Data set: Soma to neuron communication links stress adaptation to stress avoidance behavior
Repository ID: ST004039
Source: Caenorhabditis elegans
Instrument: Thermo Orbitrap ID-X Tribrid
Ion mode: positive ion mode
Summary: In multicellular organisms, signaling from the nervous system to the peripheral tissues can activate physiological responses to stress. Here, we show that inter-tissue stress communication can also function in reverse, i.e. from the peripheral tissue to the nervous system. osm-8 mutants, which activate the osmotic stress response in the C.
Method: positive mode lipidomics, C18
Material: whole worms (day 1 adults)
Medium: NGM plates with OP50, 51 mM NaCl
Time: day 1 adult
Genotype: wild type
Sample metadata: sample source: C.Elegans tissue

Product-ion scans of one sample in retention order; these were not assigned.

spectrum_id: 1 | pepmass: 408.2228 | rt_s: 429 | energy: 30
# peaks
(314.3671 : 90)
(151.4014 : 85)
(131.5969 : 100)
(97.4746 : 87)
END

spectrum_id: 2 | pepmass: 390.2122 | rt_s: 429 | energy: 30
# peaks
(149.0234 : 100)
(88.1119 : 15)
(83.8927 : 11)
(71.0853 : 14)
END

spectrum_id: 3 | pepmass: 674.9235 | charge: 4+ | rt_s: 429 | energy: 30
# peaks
(800.8252 : 24)
(674.9289 : 100)
(621.3928 : 39)
(485.2814 : 21)
(477.9741 : 17)
(426.2766 : 28)
(391.7450 : 33)
(304.3823 : 15)
(285.1816 : 18)
(284.6846 : 39)
(216.1239 : 58)
(202.1081 : 44)
END

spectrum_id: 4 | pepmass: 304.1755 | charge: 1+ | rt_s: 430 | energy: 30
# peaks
(263.7645 : 100)
(251.1282 : 93)
(182.0243 : 88)
(135.2317 : 89)
(67.3490 : 93)
END

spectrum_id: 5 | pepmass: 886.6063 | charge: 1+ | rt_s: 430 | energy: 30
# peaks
(828.5512 : 4)
(184.0731 : 100)
END

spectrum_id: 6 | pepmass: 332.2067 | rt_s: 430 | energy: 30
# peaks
(241.2140 : 67)
(218.1756 : 72)
(169.0863 : 100)
(168.2991 : 68)
(84.8341 : 83)
(64.5175 : 58)
END

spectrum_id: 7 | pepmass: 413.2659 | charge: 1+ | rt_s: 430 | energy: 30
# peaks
(413.2626 : 100)
(397.0257 : 46)
(356.0212 : 39)
(299.0235 : 39)
(64.9155 : 39)
(60.0603 : 37)
END

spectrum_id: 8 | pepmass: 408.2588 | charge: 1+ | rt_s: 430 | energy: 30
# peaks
(364.3266 : 77)
(193.0626 : 75)
(113.0602 : 100)
(88.1864 : 90)
(59.1576 : 75)
(58.7467 : 75)
END

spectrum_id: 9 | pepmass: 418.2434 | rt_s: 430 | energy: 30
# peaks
(129.8907 : 98)
(89.3952 : 83)
(88.1119 : 100)
(75.2339 : 88)
(64.5747 : 82)
END

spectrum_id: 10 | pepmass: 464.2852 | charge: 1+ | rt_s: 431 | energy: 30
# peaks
(420.3038 : 98)
(290.5800 : 99)
(247.7058 : 93)
(123.9040 : 95)
(86.0755 : 95)
(55.4643 : 80)
(53.6943 : 100)
END

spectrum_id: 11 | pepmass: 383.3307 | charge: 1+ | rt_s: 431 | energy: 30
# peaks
(383.3304 : 100)
(253.0318 : 23)
(165.0823 : 22)
(54.6269 : 26)
END

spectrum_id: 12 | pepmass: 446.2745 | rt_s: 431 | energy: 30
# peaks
(413.2736 : 56)
(302.0137 : 56)
(141.8530 : 52)
(102.1274 : 54)
(88.1117 : 100)
END

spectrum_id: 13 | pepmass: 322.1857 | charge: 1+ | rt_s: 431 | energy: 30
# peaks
(228.4837 : 100)
(147.2169 : 96)
END

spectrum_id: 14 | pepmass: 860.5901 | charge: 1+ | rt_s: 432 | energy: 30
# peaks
(404.1513 : 6)
(243.7115 : 6)
(184.0730 : 100)
(96.7782 : 5)
END

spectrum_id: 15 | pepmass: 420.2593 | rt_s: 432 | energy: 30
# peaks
(404.6859 : 98)
(255.5367 : 98)
(170.4818 : 96)
(128.5538 : 91)
(81.8170 : 100)
END

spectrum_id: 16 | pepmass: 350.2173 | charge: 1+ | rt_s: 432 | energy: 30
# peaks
(260.9318 : 98)
(249.6744 : 82)
(166.5102 : 96)
(157.5899 : 89)
(122.5527 : 100)
END

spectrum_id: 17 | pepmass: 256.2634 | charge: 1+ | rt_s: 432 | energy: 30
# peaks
(256.2629 : 100)
(221.0802 : 16)
(95.5139 : 13)
(63.5319 : 14)
(57.2304 : 13)
END

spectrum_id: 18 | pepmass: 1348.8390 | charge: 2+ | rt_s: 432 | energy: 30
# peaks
(2116.3054 : 18)
(1348.8413 : 100)
(847.7061 : 15)
(447.3746 : 16)
(393.5823 : 14)
(336.0016 : 14)
(298.2004 : 32)
(285.1782 : 20)
(265.0121 : 14)
(244.7596 : 16)
(235.7853 : 13)
(216.1228 : 42)
(198.1646 : 14)
(187.8322 : 14)
END

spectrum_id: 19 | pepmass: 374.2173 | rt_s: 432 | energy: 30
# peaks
(337.7814 : 81)
(208.2007 : 83)
(165.1308 : 100)
(103.0271 : 80)
(77.0482 : 89)
END

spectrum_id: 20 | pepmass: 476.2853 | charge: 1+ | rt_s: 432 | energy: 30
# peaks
(471.1268 : 90)
(463.9894 : 92)
(456.0922 : 90)
(381.7429 : 85)
(381.1590 : 81)
(319.8511 : 86)
(307.7751 : 85)
(280.6998 : 83)
(271.1761 : 85)
(259.8574 : 86)
(248.9073 : 84)
(160.9523 : 81)
(132.1317 : 100)
(125.9478 : 94)
(112.9254 : 81)
(86.1049 : 86)
(85.1195 : 85)
(75.9836 : 82)
(74.9880 : 81)
(69.0234 : 94)
(65.9853 : 87)
(55.0325 : 84)
END

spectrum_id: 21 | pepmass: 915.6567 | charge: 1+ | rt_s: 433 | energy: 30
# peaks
(890.8787 : 58)
(407.2509 : 51)
(216.2337 : 44)
(184.0742 : 100)
(102.0334 : 40)
END

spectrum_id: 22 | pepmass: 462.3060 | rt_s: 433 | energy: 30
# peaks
(418.9490 : 83)
(375.6951 : 78)
(339.8836 : 100)
(237.8599 : 90)
(200.8088 : 92)
END

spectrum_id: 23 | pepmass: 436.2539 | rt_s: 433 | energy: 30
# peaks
(312.2669 : 81)
(150.7558 : 80)
(149.0231 : 100)
(110.1037 : 73)
(102.1632 : 80)
(82.8351 : 81)
(75.7800 : 97)
END

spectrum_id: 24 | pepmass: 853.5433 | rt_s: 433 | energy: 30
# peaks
(853.5343 : 6)
(735.8562 : 6)
(670.4820 : 37)
(669.4764 : 18)
(668.4790 : 8)
(303.8589 : 5)
(289.8187 : 5)
(185.0781 : 9)
(184.0731 : 100)
(148.9863 : 6)
(147.9845 : 6)
(146.9814 : 42)
END

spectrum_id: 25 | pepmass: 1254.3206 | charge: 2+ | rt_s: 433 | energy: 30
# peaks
(2278.8789 : 5)
(1908.3700 : 4)
(1492.5317 : 4)
(852.5168 : 5)
(851.5311 : 8)
(850.5300 : 11)
(829.5665 : 7)
(828.5451 : 8)
(792.4714 : 9)
(791.4642 : 11)
(669.4780 : 5)
(668.4731 : 19)
(667.4673 : 30)
(527.3362 : 6)
(526.3296 : 14)
(524.3156 : 12)
(429.9931 : 3)
(211.4012 : 4)
(184.0733 : 100)
END

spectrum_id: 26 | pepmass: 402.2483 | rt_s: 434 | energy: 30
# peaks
(154.4181 : 81)
(62.2480 : 100)
END

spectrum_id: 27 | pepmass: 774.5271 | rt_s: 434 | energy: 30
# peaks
(633.5160 : 10)
(591.4401 : 17)
(447.3469 : 5)
(343.2098 : 6)
(201.7774 : 5)
(184.0731 : 100)
(184.0419 : 7)
(163.8269 : 5)
(146.9821 : 15)
(111.8978 : 5)
(86.0967 : 8)
END

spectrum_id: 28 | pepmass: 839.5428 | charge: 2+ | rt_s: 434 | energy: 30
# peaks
(851.5333 : 4)
(850.5397 : 8)
(828.5544 : 3)
(791.4623 : 6)
(668.4730 : 8)
(667.4678 : 24)
(656.4880 : 3)
(526.3245 : 11)
(524.3157 : 6)
(312.9869 : 2)
(185.0773 : 6)
(184.0731 : 100)
(184.0522 : 4)
END

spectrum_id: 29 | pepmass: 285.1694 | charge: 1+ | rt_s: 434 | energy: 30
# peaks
(228.3088 : 100)
(162.2147 : 87)
(158.2305 : 83)
END

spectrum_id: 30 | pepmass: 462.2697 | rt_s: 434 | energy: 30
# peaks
(207.1104 : 94)
(192.1475 : 100)
(87.1004 : 91)
(74.9339 : 83)
END

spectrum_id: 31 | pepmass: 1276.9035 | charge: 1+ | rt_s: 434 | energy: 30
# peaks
(1106.0171 : 81)
(667.4726 : 100)
(639.4039 : 71)
(545.5289 : 67)
(382.8235 : 68)
(345.0900 : 64)
(259.1841 : 79)
(184.0747 : 87)
END

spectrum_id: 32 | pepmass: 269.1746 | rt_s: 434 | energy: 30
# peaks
(184.0463 : 93)
(159.3515 : 94)
(131.0370 : 78)
(107.0846 : 86)
(96.1598 : 79)
(90.6012 : 100)
END

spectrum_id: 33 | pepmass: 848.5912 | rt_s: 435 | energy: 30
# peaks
(665.4738 : 10)
(527.3282 : 10)
(526.3314 : 26)
(524.3116 : 18)
(341.1784 : 14)
(184.0734 : 100)
(125.0007 : 14)
(91.0534 : 9)
END

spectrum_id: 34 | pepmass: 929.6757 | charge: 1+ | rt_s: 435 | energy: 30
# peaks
(915.0424 : 41)
(681.8998 : 36)
(662.2572 : 34)
(421.8945 : 38)
(383.7398 : 40)
(184.0731 : 100)
END

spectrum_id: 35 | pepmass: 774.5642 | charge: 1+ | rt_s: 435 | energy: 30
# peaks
(658.3990 : 9)
(591.4379 : 22)
(499.2071 : 7)
(184.0732 : 100)
(146.9820 : 28)
END

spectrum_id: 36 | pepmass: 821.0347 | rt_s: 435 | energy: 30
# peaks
(764.1547 : 6)
(257.2898 : 7)
(184.0732 : 100)
(166.4845 : 6)
END

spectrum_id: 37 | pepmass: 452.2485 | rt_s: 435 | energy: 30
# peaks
(357.4039 : 87)
(165.6496 : 91)
(119.3292 : 100)
(70.4959 : 75)
(53.7361 : 81)
END

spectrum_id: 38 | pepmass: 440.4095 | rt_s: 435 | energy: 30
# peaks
(440.4117 : 100)
(144.1790 : 83)
(69.1497 : 82)
(62.2100 : 79)
(55.2296 : 81)
END

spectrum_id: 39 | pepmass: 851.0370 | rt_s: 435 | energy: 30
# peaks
(792.4653 : 11)
(791.4603 : 18)
(668.4726 : 53)
(667.4694 : 100)
(646.4925 : 4)
(645.4882 : 8)
(489.2385 : 3)
(487.2224 : 2)
(361.2733 : 5)
(184.0734 : 3)
(146.9816 : 84)
(133.1000 : 2)
(131.0850 : 2)
(119.0851 : 3)
(105.0697 : 2)
(95.0855 : 2)
(93.0696 : 3)
(91.0541 : 3)
END

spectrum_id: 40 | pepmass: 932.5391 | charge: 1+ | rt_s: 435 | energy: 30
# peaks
(872.7038 : 23)
(850.5349 : 46)
(791.4499 : 39)
(667.4709 : 100)
(419.3218 : 22)
(399.4413 : 29)
(365.6914 : 21)
(184.0727 : 65)
(146.9821 : 52)
END

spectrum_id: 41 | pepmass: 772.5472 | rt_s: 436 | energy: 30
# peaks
(469.5216 : 30)
(184.8331 : 28)
(184.0740 : 100)
(84.9122 : 28)
END

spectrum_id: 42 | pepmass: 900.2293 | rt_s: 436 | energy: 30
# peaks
(434.0886 : 70)
(259.7823 : 71)
(223.1707 : 86)
(184.0728 : 100)
END

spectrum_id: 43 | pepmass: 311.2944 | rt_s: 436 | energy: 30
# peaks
(162.3894 : 76)
(127.8696 : 100)
(103.4179 : 85)
(94.6670 : 80)
(88.9078 : 91)
(74.3695 : 81)
(65.6903 : 89)
(55.2785 : 100)
END

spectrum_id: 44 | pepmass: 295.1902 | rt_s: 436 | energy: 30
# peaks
(231.0138 : 98)
(112.5341 : 84)
(99.0902 : 100)
(92.3052 : 77)
(77.1253 : 78)
END

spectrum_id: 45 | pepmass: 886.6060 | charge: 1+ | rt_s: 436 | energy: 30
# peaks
(828.5421 : 3)
(184.0731 : 100)
END

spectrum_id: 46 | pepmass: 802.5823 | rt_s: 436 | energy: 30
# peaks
(185.0763 : 3)
(184.0732 : 100)
(124.9997 : 2)
(86.0963 : 4)
END

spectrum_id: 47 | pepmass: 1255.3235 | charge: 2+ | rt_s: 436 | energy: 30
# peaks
(2420.9673 : 11)
(1411.4249 : 10)
(851.5547 : 11)
(850.5389 : 15)
(692.1826 : 8)
(668.4738 : 21)
(667.4767 : 20)
(527.3274 : 16)
(526.3295 : 10)
(448.8757 : 11)
(387.6629 : 8)
(200.1621 : 8)
(184.0728 : 100)
(177.5672 : 10)
END

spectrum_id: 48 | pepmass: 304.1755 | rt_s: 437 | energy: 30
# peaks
(300.4057 : 91)
(230.3012 : 87)
(162.6527 : 77)
(146.0572 : 100)
(127.0750 : 99)
(124.5621 : 83)
(120.6560 : 73)
(105.5033 : 86)
(103.9260 : 80)
(60.3119 : 83)
END

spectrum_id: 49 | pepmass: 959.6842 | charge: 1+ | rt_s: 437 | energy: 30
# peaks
(520.6824 : 7)
(195.0775 : 7)
(184.0729 : 100)
(171.0902 : 6)
END

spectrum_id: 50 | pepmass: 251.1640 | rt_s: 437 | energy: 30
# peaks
(135.3943 : 83)
(115.6028 : 94)
(114.9578 : 86)
(94.0400 : 83)
(92.2160 : 79)
(90.4116 : 93)
(58.3007 : 79)
(57.7818 : 100)
(52.0752 : 90)
END

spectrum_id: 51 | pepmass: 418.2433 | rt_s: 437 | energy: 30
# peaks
(398.8836 : 95)
(292.3584 : 87)
(275.2422 : 86)
(169.1429 : 100)
(115.0761 : 89)
END

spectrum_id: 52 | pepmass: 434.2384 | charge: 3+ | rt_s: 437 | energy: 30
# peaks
(343.1959 : 48)
(341.1788 : 100)
(190.7951 : 41)
(158.2449 : 38)
END

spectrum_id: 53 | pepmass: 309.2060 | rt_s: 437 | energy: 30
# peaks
(241.8637 : 92)
(104.4870 : 81)
(63.9747 : 100)
(58.5424 : 78)
(55.3177 : 81)
(54.8247 : 75)
END

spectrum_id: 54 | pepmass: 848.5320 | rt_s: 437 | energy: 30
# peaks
(526.3298 : 33)
(525.3079 : 13)
(524.3156 : 30)
(343.1972 : 12)
(311.2210 : 11)
(265.0918 : 12)
(184.0732 : 100)
END

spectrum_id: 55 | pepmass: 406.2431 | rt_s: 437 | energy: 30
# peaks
(213.1816 : 85)
(108.5137 : 100)
(59.7870 : 88)
END

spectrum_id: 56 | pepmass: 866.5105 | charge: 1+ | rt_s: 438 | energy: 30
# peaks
(818.9880 : 17)
(807.4442 : 65)
(318.0886 : 18)
(184.0737 : 39)
(162.9560 : 100)
END

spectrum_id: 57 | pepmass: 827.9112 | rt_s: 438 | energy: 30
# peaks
(184.0733 : 100)
END

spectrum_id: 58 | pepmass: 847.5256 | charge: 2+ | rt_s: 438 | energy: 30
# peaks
(922.0322 : 18)
(866.5040 : 25)
(527.3378 : 17)
(526.3310 : 94)
(524.3154 : 100)
(344.1971 : 17)
(343.1992 : 20)
(335.1884 : 17)
(322.8525 : 19)
(298.5899 : 21)
(214.2213 : 18)
(209.1825 : 17)
(193.9803 : 20)
(184.0735 : 67)
END

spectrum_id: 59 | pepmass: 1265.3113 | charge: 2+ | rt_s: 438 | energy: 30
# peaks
(2212.1025 : 9)
(1361.1235 : 9)
(1255.7112 : 9)
(898.2372 : 9)
(852.5391 : 10)
(851.5397 : 37)
(850.5347 : 50)
(837.7469 : 8)
(792.4684 : 26)
(791.4591 : 44)
(669.4766 : 9)
(668.4695 : 58)
(668.3453 : 12)
(667.4712 : 100)
(535.0959 : 9)
(380.8053 : 10)
(240.0363 : 9)
(217.5155 : 8)
END

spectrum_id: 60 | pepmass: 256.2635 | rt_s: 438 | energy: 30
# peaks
(256.2633 : 100)
(183.5428 : 18)
(140.4782 : 16)
(108.1361 : 18)
(74.0235 : 16)
(53.5219 : 17)
(52.5330 : 15)
END

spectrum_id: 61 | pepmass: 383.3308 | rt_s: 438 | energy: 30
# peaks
(383.3309 : 100)
(248.1193 : 25)
(104.4230 : 29)
END

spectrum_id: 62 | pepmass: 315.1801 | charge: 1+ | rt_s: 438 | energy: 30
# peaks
(263.3889 : 80)
(180.6938 : 75)
(140.8470 : 77)
(119.1742 : 80)
(62.5450 : 88)
(60.3455 : 87)
(59.4134 : 90)
(57.0550 : 100)
END

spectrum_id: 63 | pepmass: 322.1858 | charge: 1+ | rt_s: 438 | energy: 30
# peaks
(280.5258 : 88)
(127.9370 : 100)
(118.1892 : 90)
(59.1761 : 93)
END
